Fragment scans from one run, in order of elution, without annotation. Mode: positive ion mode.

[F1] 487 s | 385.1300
165.0875 [999]
166.0801 [70]
166.0917 [430]
181.1185 [84]
182.1231 [48]
202.9611 [135]
209.1133 [56]
210.1172 [36]
220.9715 [203]
247.1654 [45]
248.1689 [78]
263.0439 [34]
269.1708 [144]
270.1740 [232]

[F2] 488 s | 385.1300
165.0372 [36]
220.9189 [119]
269.1272 [69]
270.1211 [142]
303.0103 [999]
314.1479 [69]
367.1601 [49]

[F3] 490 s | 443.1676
119.0251 [732]
133.0338 [293]
158.9181 [150]
279.0977 [168]
291.0744 [51]
293.0377 [304]
297.1274 [38]
309.0510 [162]
383.2057 [84]
387.2482 [33]
400.8978 [32]
402.0493 [151]
413.2352 [259]
424.4925 [56]
425.1819 [999]
426.1921 [108]

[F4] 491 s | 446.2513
119.0467 [240]
151.0000 [76]
279.0852 [59]
313.1149 [38]
327.1676 [33]
343.0426 [40]
401.2446 [41]
413.2980 [33]
417.2381 [40]
429.1548 [308]
430.1564 [120]
431.0864 [999]
438.5144 [57]

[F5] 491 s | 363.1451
121.0276 [48]
139.0719 [40]
151.0719 [171]
213.0529 [37]
233.1492 [115]
249.1442 [60]
251.0455 [999]
269.0795 [80]
281.1709 [116]
293.0830 [55]
293.1331 [48]
293.1698 [101]
307.1077 [717]
317.2080 [105]
326.9643 [85]
344.9745 [574]
345.1095 [80]
345.1326 [67]

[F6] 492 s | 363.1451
99.1145 [69]
149.0878 [78]
195.1417 [41]
247.1555 [172]
249.1364 [41]
251.1093 [79]
257.2582 [38]
269.0590 [81]
293.1711 [119]
307.0898 [899]
317.2131 [99]
319.2709 [105]
327.0978 [273]
329.0970 [44]
333.1883 [68]
335.1212 [73]
345.1007 [999]
346.0923 [198]

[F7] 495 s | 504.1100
385.1046 [40]
431.2037 [71]
469.2384 [60]
485.2433 [37]
486.2384 [123]
487.2150 [999]
495.1419 [32]

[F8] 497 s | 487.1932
119.0316 [999]
251.1474 [44]
351.1095 [50]
367.1444 [40]
371.2542 [34]
415.2487 [37]
441.2492 [43]
443.2546 [33]
451.3318 [32]
457.2171 [42]
469.1743 [322]
470.1081 [114]
477.9128 [38]

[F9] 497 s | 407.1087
198.9639 [249]
242.9536 [615]
281.0420 [61]
325.0315 [999]
407.1093 [619]

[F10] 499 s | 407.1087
242.9961 [54]
325.0159 [999]
337.3288 [39]
351.2435 [46]
361.2181 [55]
379.2153 [35]
389.1873 [489]
390.2523 [59]
398.2715 [90]

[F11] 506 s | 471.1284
119.0396 [45]
221.1415 [27]
251.1957 [33]
333.2145 [24]
357.2345 [29]
369.2259 [24]
371.2316 [76]
401.2126 [99]
411.2563 [76]
425.3098 [38]
427.2786 [27]
441.3265 [270]
443.2464 [42]
452.3286 [44]
453.2232 [447]
454.1546 [141]
462.3174 [38]
471.1334 [999]

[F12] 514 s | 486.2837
93.9424 [612]
102.1271 [833]
108.8777 [681]
118.9329 [654]
119.0074 [558]
295.8595 [773]
316.8208 [633]
323.2609 [697]
390.2393 [738]
407.4793 [721]
450.1579 [616]
462.9238 [999]
475.0242 [721]

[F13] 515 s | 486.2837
372.2647 [94]
392.1978 [62]
399.2341 [142]
413.2242 [166]
416.2377 [65]
426.2997 [68]
440.2686 [77]
442.3392 [71]
445.0978 [89]
450.2587 [79]
451.2084 [135]
456.1873 [62]
457.1333 [60]
458.1640 [102]
468.1832 [999]
469.1858 [826]
477.5578 [180]
480.2234 [84]

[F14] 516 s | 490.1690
119.0386 [445]
279.1150 [80]
297.0189 [102]
340.1352 [77]
396.1670 [166]
413.1274 [673]
414.2544 [118]
427.1711 [105]
430.2242 [67]
431.2029 [749]
434.2001 [108]
444.2329 [301]
447.2419 [80]
455.2467 [164]
460.3165 [74]
472.1692 [946]
473.2596 [999]
481.4387 [151]

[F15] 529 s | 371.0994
91.0570 [141]
149.0439 [31]
266.9985 [42]
268.9763 [78]
281.0493 [33]
285.0082 [999]
299.0602 [44]
355.0680 [430]

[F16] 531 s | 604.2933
265.1941 [50]
467.2079 [41]
469.2240 [83]
485.1869 [99]
487.2279 [52]
513.2152 [603]
525.2418 [51]
531.1492 [172]
543.2900 [76]
569.2847 [999]
586.2570 [120]
587.2721 [522]

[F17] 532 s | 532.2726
303.1380 [37]
411.0733 [44]
413.2736 [47]
415.2980 [37]
441.1614 [202]
453.2888 [78]
459.1793 [92]
471.1761 [44]
472.2254 [39]
486.2102 [42]
496.4886 [59]
497.2713 [812]
502.3029 [39]
504.1255 [73]
513.2814 [57]
514.3073 [338]
515.2507 [999]
522.5851 [40]

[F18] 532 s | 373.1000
91.0572 [167]
109.1006 [31]
187.0957 [34]
268.9928 [45]
270.9734 [60]
273.1222 [123]
285.0085 [260]
286.0091 [172]
287.0053 [999]
316.3203 [32]
337.2331 [210]
357.0660 [495]

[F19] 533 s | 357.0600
91.0571 [179]
93.0539 [34]
108.0438 [33]
268.9812 [34]
268.9932 [38]
270.9744 [77]
285.0083 [349]
286.0085 [358]
287.0055 [999]
341.0357 [42]

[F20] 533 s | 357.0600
266.9587 [279]
267.9592 [307]
268.9778 [999]
269.8849 [36]
271.0165 [37]
285.1417 [58]
286.1570 [33]
287.0027 [144]
297.1494 [63]
301.1565 [52]
311.1577 [109]
321.1792 [104]
327.1754 [35]
338.2417 [75]
339.1682 [454]
340.1865 [48]
341.0418 [95]
357.0555 [66]

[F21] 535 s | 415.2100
119.0380 [999]
126.9969 [66]
132.9841 [63]
277.0707 [71]
279.0876 [38]
295.0739 [288]
397.1450 [198]
398.1385 [95]

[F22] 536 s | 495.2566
219.0862 [44]
221.1021 [296]
271.0516 [30]
277.1076 [67]
327.1307 [63]
347.2094 [72]
377.2670 [82]
395.2253 [995]
395.8994 [45]
439.2907 [47]
476.5703 [35]
477.2766 [999]
478.1703 [85]

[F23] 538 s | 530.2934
389.2894 [192]
396.2184 [100]
437.1985 [87]
454.1973 [152]
455.2758 [122]
469.2987 [88]
484.1290 [655]
485.2290 [93]
486.3233 [92]
495.2847 [816]
500.3803 [117]
503.1735 [99]
511.4249 [116]
512.2280 [899]
513.2118 [999]
514.1782 [100]
521.2540 [203]
521.9475 [210]

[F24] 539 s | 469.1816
319.1671 [139]
347.1793 [108]
355.1015 [71]
367.1575 [52]
369.1981 [70]
375.1033 [207]
385.2254 [55]
413.0780 [188]
423.2365 [78]
425.1830 [79]
433.3049 [74]
439.2318 [76]
441.1743 [48]
450.3877 [70]
451.2309 [999]
452.1877 [276]
459.9678 [86]
469.1748 [709]

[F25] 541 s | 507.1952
427.1842 [443]
447.2128 [35]
451.1599 [32]
472.2111 [91]
489.2740 [145]
490.2045 [999]

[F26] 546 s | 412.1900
132.9938 [53]
134.0018 [34]
209.0683 [204]
227.0772 [771]
244.0495 [34]
394.2964 [146]
395.1501 [999]

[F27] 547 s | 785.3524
131.9411 [13]
165.9293 [14]
184.0724 [168]
185.0766 [17]
187.0957 [29]
207.9971 [80]
227.0882 [18]
355.1337 [122]
395.1661 [112]
413.1761 [212]
418.3216 [13]
446.4120 [13]
453.2074 [150]
541.2230 [238]
581.2544 [163]
599.2646 [217]
639.2945 [112]
785.3531 [999]

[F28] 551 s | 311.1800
128.9875 [48]
147.0042 [62]
165.0397 [30]
209.0903 [178]
255.1008 [110]
265.1483 [109]
275.1666 [51]
279.1639 [64]
283.1661 [34]
293.1431 [999]
294.1859 [50]

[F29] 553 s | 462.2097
406.1761 [32]
416.2402 [39]
418.2773 [36]
427.1404 [79]
431.2116 [91]
444.1827 [277]
445.1779 [999]
453.5175 [37]

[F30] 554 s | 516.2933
405.2411 [72]
410.2483 [68]
429.2296 [148]
434.0698 [64]
456.3105 [93]
459.3217 [176]
460.2981 [610]
470.1781 [167]
473.2052 [171]
480.5645 [89]
481.2403 [344]
486.2990 [131]
488.2598 [75]
497.3811 [148]
498.3194 [959]
499.2845 [999]
507.1587 [205]
507.9930 [160]

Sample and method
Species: Homo sapiens
Mass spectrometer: LTQ Orbitrap Velos
Preparation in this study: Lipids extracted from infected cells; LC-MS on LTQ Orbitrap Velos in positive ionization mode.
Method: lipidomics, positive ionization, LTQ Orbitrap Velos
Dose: MOI 5
Strain: 2B4
Material: cells
Treatment: icSARS-CoV infection
Time: 24 h post-infection
Study: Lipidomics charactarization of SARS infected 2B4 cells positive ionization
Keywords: proteomics
